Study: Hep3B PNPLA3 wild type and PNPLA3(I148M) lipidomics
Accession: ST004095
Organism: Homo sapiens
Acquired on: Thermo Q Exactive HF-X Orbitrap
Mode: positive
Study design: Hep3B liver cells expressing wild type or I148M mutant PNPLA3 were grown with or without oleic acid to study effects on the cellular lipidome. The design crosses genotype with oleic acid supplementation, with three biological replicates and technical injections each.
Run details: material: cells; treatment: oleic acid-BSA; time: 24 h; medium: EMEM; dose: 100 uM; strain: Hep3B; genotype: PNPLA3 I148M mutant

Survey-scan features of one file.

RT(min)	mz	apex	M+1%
13.24	1504.130	3.2e6	-
13.24	780.192	2.0e6	-
13.24	752.559	1.3e6	-
13.24	1518.148	9.9e5	100
13.24	1552.131	9.7e5	148
13.24	1482.903	9.4e5	123
13.24	786.758	7.2e5	-
13.24	750.527	6.4e5	-
13.25	660.556	1.8e6	-
13.25	1148.766	1.6e6	65
13.25	826.559	8.7e5	-
13.25	713.655	7.3e5	-
13.28	779.565	2.6e6	46
13.28	840.577	1.3e6	70
13.28	876.570	1.0e6	-
13.28	788.521	1.0e6	-
13.28	802.575	8.1e5	54
13.28	814.558	8.0e5	-
13.28	768.587	7.4e5	-
13.29	842.589	1.0e6	-
13.29	761.508	7.6e5	-
13.29	809.083	6.6e5	-
13.31	891.595	2.5e6	60
13.31	830.638	2.0e6	-
13.32	908.622	8.1e6	53
13.32	631.566	7.7e6	44
13.34	745.657	1.8e6	32
13.34	913.578	1.1e6	-
13.34	944.557	8.6e5	41
13.34	813.550	6.8e5	-
13.35	818.606	6.2e6	53
13.35	1279.825	2.0e6	76
13.35	793.093	1.6e6	-
13.35	759.636	1.5e6	-
13.35	1027.912	1.0e6	85
13.35	799.600	9.8e5	-
13.37	834.598	5.2e6	51
13.37	771.635	1.4e6	50
13.37	688.520	9.8e5	-
13.37	850.562	7.2e5	-
13.38	1106.756	3.0e6	66
13.38	798.541	2.7e6	-
13.38	805.578	1.1e6	-
13.38	615.534	7.2e5	-
13.38	825.619	7.1e5	-
13.40	1349.058	1.7e6	76
13.40	829.679	1.1e6	49
13.40	707.606	1.0e6	63
13.40	741.542	6.3e5	-
13.41	746.626	3.3e6	-
13.41	1103.939	1.5e6	73
13.41	1375.075	1.1e6	109
13.41	1323.043	7.8e5	95
13.41	1123.783	6.3e5	88
13.43	563.464	4.5e6	47
13.43	558.509	2.0e6	48
13.43	579.438	1.5e6	34
13.43	848.617	9.1e5	-
13.44	1129.956	4.0e6	81
13.44	806.569	3.4e6	48
13.44	523.472	1.1e6	38
13.44	1309.835	1.0e6	83
13.46	745.622	7.9e6	-
13.47	285.242	5.0e6	24
13.47	747.628	1.0e6	-
13.47	567.498	9.0e5	-
13.49	605.454	7.5e6	36
13.49	549.488	6.5e6	40
13.49	706.538	3.0e6	42
13.49	1205.986	1.5e6	77
13.49	986.713	1.4e6	78
13.49	1151.017	1.3e6	75
13.49	760.647	1.3e6	-
13.49	850.632	8.4e5	84
13.49	1171.946	8.2e5	94
13.49	651.450	6.2e5	-
13.50	1080.740	4.5e6	71
13.50	863.635	2.1e6	-
13.50	688.551	1.9e6	45
13.50	1097.767	9.2e5	62
13.50	846.600	7.8e5	-
13.50	1102.723	6.7e5	-
13.52	750.592	6.4e6	23
13.53	639.496	7.8e6	41
13.53	820.584	7.6e6	62
13.53	1232.002	2.6e6	114
13.53	655.470	2.5e6	49
13.53	617.512	1.4e6	47
13.53	1535.181	6.5e5	-
13.53	1560.195	6.2e5	-
13.55	625.519	8.1e5	-
13.56	676.527	1.0e6	-
13.56	287.237	8.3e5	-
13.56	1389.090	8.0e5	99
13.58	681.485	7.7e6	45
13.58	643.529	6.4e6	44
13.58	361.273	2.1e6	-
13.58	1571.184	7.2e5	-
13.59	702.543	7.7e6	42
13.59	524.540	3.1e6	41
13.59	1258.019	2.9e6	76
13.59	653.549	1.2e6	39
13.59	600.468	1.2e6	-
13.59	1308.036	8.0e5	108
13.61	798.656	2.2e6	29
13.61	860.614	1.3e6	-
13.61	780.552	1.3e6	51
13.61	617.550	1.2e6	-
13.61	1150.800	8.5e5	-
13.61	1518.147	7.9e5	96
13.61	1532.158	7.6e5	76
13.62	629.550	8.8e6	46
13.62	792.551	5.8e6	52
13.62	1132.772	5.4e6	71
13.62	591.535	3.8e6	37
13.62	1540.133	2.6e6	85
13.62	754.536	2.3e6	30
13.62	1502.117	1.7e6	88
13.62	1544.164	1.5e6	105
13.62	1564.131	1.1e6	104
13.62	1528.131	9.8e5	77
13.62	740.556	8.5e5	-
13.62	1154.753	7.6e5	85
13.62	1506.145	6.2e5	81
13.64	1363.075	1.0e6	90
13.64	1570.178	7.5e5	-
13.64	1582.177	6.5e5	80
13.65	728.559	5.1e6	43
13.65	770.603	4.3e6	-
13.65	797.654	3.8e6	-
13.65	1155.972	3.1e6	78
13.65	796.620	2.2e6	-
13.65	550.491	1.7e6	-
13.65	774.517	1.4e6	-
13.65	1149.798	1.2e6	-
13.67	313.274	5.8e6	21
13.67	669.545	4.0e6	59
13.67	707.501	2.9e6	53
13.67	387.289	1.5e6	35
13.67	768.336	8.8e5	-
13.67	780.942	8.5e5	-
13.67	1197.961	7.8e5	-
13.67	822.635	6.4e5	-
13.67	776.859	6.2e5	-
13.68	1181.987	7.3e6	77
13.68	680.480	1.2e6	-
13.68	774.667	9.8e5	-
13.68	868.607	8.7e5	-
13.68	438.379	7.2e5	-
13.70	1177.030	1.5e6	70
13.70	1284.034	9.9e5	110
13.70	651.535	6.2e5	59
13.71	745.593	6.7e6	-
13.71	771.607	1.6e6	-
13.71	841.641	8.8e5	-
13.73	1203.047	3.5e6	79
13.73	663.453	2.8e6	48
13.73	614.484	2.2e6	-
13.73	593.513	2.2e6	42
13.73	214.467	1.0e6	-
13.73	677.467	8.9e5	41
13.73	1001.905	7.3e5	-
13.73	452.394	6.2e5	-
13.74	712.588	1.9e6	57
13.74	1223.978	1.5e6	73
13.74	723.511	7.5e5	68
13.74	237.221	7.0e5	-
13.76	822.599	8.2e6	54
13.76	1263.831	1.9e6	68
13.76	804.575	8.2e5	-
13.77	771.639	1.5e6	56
13.77	774.535	1.1e6	-
13.77	659.513	6.1e5	-
13.79	795.609	3.7e6	-
13.79	866.655	2.0e6	28
13.80	890.638	3.4e6	48
13.80	766.572	6.2e5	-
13.82	970.719	2.7e6	64
13.82	810.683	8.9e5	66
13.82	992.702	8.3e5	72
13.82	847.690	7.7e5	49
13.82	719.650	6.4e5	-
13.83	794.606	7.6e6	-
13.83	824.614	2.6e6	-
13.83	842.592	1.1e6	-
13.83	666.601	9.4e5	-
13.83	918.688	8.5e5	54
13.83	804.549	8.0e5	-
13.83	641.549	7.5e5	45
13.83	1128.737	7.0e5	58
13.83	792.671	6.4e5	79
13.85	1106.756	3.7e6	67
13.85	1181.040	3.1e6	79
13.85	604.506	1.4e6	46
13.85	1123.783	8.9e5	60
13.85	1154.077	8.7e5	64
13.86	610.586	2.3e6	50
13.88	820.622	5.0e6	62
13.88	778.575	3.9e6	49
13.88	1207.055	2.8e6	72
13.88	313.274	2.0e6	19
13.88	825.618	1.3e6	-
13.88	556.442	1.2e6	31
13.88	530.529	1.0e6	50
13.88	264.269	9.9e5	-
13.88	592.566	6.7e5	56
13.89	1234.018	3.0e6	87
13.91	703.626	2.9e6	25
13.91	716.553	7.6e5	-
13.92	339.289	6.6e6	27
13.92	337.274	6.5e6	22
13.92	601.519	5.5e6	44
13.92	665.655	2.0e6	52
13.92	665.598	1.8e6	-
13.92	657.593	1.5e6	47
13.92	313.321	8.6e5	-
13.92	263.237	6.1e5	-
13.94	1260.034	5.1e6	85
13.94	682.654	3.0e6	-
13.94	619.530	2.6e6	51
13.94	274.274	2.3e6	21
13.94	667.614	1.9e6	52
13.94	1052.692	1.4e6	65
13.94	700.607	6.4e5	-
13.95	663.567	1.0e6	35
13.95	827.633	9.3e5	-
13.95	609.593	6.5e5	-
13.97	1237.815	1.4e6	64
13.98	718.646	1.2e6	-
13.98	1011.906	1.1e6	71
13.98	271.152	7.1e5	-
14.00	1005.856	1.1e6	85
14.00	708.609	7.6e5	-
14.01	729.661	1.6e6	41
14.01	352.246	6.5e5	-
14.03	723.602	3.5e6	45
14.03	745.655	3.3e6	39
14.03	1027.913	1.1e6	86
14.05	768.588	2.6e6	51
14.05	944.703	1.5e6	46
14.05	707.605	1.4e6	-
14.06	748.613	4.0e6	16
14.06	665.512	1.2e6	44
14.06	641.598	1.2e6	50
14.06	658.623	9.7e5	47
14.06	742.572	8.8e5	44
14.08	818.566	2.7e6	49
14.08	655.566	1.8e6	43
14.08	684.611	9.7e5	-
14.08	683.657	8.4e5	-
14.09	773.625	2.1e6	-
14.09	640.564	1.5e6	42
14.09	600.572	1.1e6	36
14.09	618.582	1.1e6	47
14.11	717.542	2.5e6	-
14.11	826.631	1.9e6	-
14.11	733.517	1.1e6	45
14.11	369.352	8.5e5	33
14.11	1566.147	6.2e5	96
14.12	686.573	4.2e6	48
14.12	712.587	3.9e6	44
14.12	691.527	3.4e6	46
14.12	707.499	1.5e6	72
14.12	860.614	1.0e6	67
14.12	910.636	9.5e5	66
14.12	633.581	9.1e5	42
14.12	1540.133	6.6e5	128
14.14	792.551	3.4e6	56
14.14	629.550	3.4e6	50
14.14	888.647	2.6e6	67
14.14	1353.863	1.5e6	88
14.14	868.201	7.8e5	45
14.14	571.461	7.4e5	-
14.14	866.201	6.4e5	82
14.15	772.621	4.0e6	-
14.15	1120.771	1.8e6	72
14.15	814.533	7.3e5	-
14.17	732.590	1.2e6	-
14.18	1026.677	9.6e5	-
14.18	1558.177	7.5e5	116
14.20	796.621	7.4e6	44
14.20	592.566	4.9e6	39
14.20	574.555	4.1e6	50
14.20	807.635	4.0e6	50
14.20	636.556	3.9e6	46
14.20	614.548	3.3e6	43
14.20	890.663	3.0e6	49
14.20	822.637	2.8e6	-
14.20	758.606	1.1e6	-
14.20	946.571	8.7e5	-
14.20	1152.799	8.0e5	74
14.21	848.612	2.5e6	-
14.21	782.620	1.3e6	-
14.21	619.529	6.8e5	-
14.23	660.556	1.4e6	-
14.23	496.421	1.0e6	-
14.23	626.513	1.0e6	-
14.23	1429.120	9.6e5	82
14.24	826.572	5.0e6	52
14.24	610.540	3.2e6	38
14.24	823.641	1.5e6	-
14.24	878.586	1.4e6	48
14.24	1198.090	9.0e5	-
14.24	1600.212	7.1e5	-
14.24	1584.194	6.7e5	-
14.24	872.568	6.1e5	-
14.26	789.685	3.6e6	-
14.26	1398.150	2.7e6	92
14.26	788.726	2.4e6	-
14.26	299.258	1.4e6	-
14.26	570.547	1.4e6	44
14.26	346.333	1.3e6	-
14.26	849.618	1.3e6	-
14.26	862.630	1.1e6	65
14.26	844.581	9.2e5	-
14.26	363.289	7.7e5	-
14.27	605.583	3.8e6	37
14.27	781.620	3.7e6	-
14.27	820.584	3.4e6	58
14.27	214.465	1.5e6	-
14.27	667.527	1.4e6	-
14.27	683.501	1.2e6	-
14.27	1610.208	1.1e6	100
14.27	789.015	1.1e6	-
14.27	681.581	9.5e5	-
14.29	662.572	7.3e6	47
14.29	784.584	7.1e6	51
14.29	645.545	1.5e6	36
14.29	938.675	1.2e6	72
14.29	853.589	1.1e6	-
14.29	788.455	6.5e5	-
14.30	789.655	4.7e6	-
14.30	756.635	2.8e6	46
14.30	796.148	1.8e6	-
14.30	1456.136	1.2e6	-
14.32	1576.225	5.2e6	117
14.32	579.535	1.5e6	-
14.32	1579.234	9.3e5	-
14.32	768.793	7.9e5	-
14.33	852.588	2.5e6	-
14.33	1550.208	2.3e6	79
14.33	858.668	1.4e6	-
14.33	814.196	7.4e5	-
14.33	815.045	6.5e5	-
14.35	788.652	8.5e6	-
14.35	833.651	5.2e6	45
14.35	1586.210	4.3e6	108
14.35	1628.258	3.2e6	86
14.35	822.487	1.3e6	-
14.35	598.541	8.5e5	-
14.36	1602.242	5.7e6	110
14.36	794.567	4.7e6	56
14.36	782.178	3.4e6	-
14.36	821.471	2.6e6	-
14.36	807.875	2.6e6	-
14.36	890.635	2.2e6	65
14.36	789.728	1.4e6	-
14.36	808.867	1.3e6	-
14.36	203.654	1.0e6	-
14.36	766.344	8.5e5	-
14.36	200.365	7.4e5	-
14.36	1417.119	7.3e5	-
14.36	203.905	7.0e5	-
14.38	1544.162	2.7e6	92
14.38	788.750	1.6e6	-
14.38	819.593	1.4e6	-
14.38	830.647	1.1e6	-
14.38	625.558	8.8e5	-
14.39	1560.194	8.5e6	95
14.39	1518.147	5.2e6	103
14.39	790.658	1.4e6	72
14.39	203.660	8.4e5	-
14.39	1583.175	8.2e5	-
14.39	1094.753	8.0e5	-
14.39	302.789	7.8e5	-
14.41	795.130	3.6e6	-
14.42	818.592	2.9e6	-
14.42	783.171	1.8e6	-
14.42	624.555	1.7e6	-
14.42	1556.157	1.5e6	-
14.42	788.202	1.3e6	-
14.42	830.520	7.5e5	-
14.43	808.666	4.1e6	61
14.43	814.540	3.1e6	-
14.43	789.533	2.4e6	-
14.43	214.463	2.0e6	-
14.43	1508.161	1.8e6	96
14.43	1582.173	7.9e5	-
14.43	302.794	6.3e5	-
14.45	752.570	1.8e6	50
14.45	740.640	1.7e6	-
14.47	1359.848	2.9e6	75
14.47	1514.114	1.1e6	83
14.47	659.597	1.1e6	-
14.48	844.608	4.2e6	60
14.48	1354.894	3.5e6	87
14.48	1568.161	1.7e6	91
14.49	1337.866	6.6e6	73
14.49	788.700	6.5e6	47
14.49	778.575	2.1e6	52
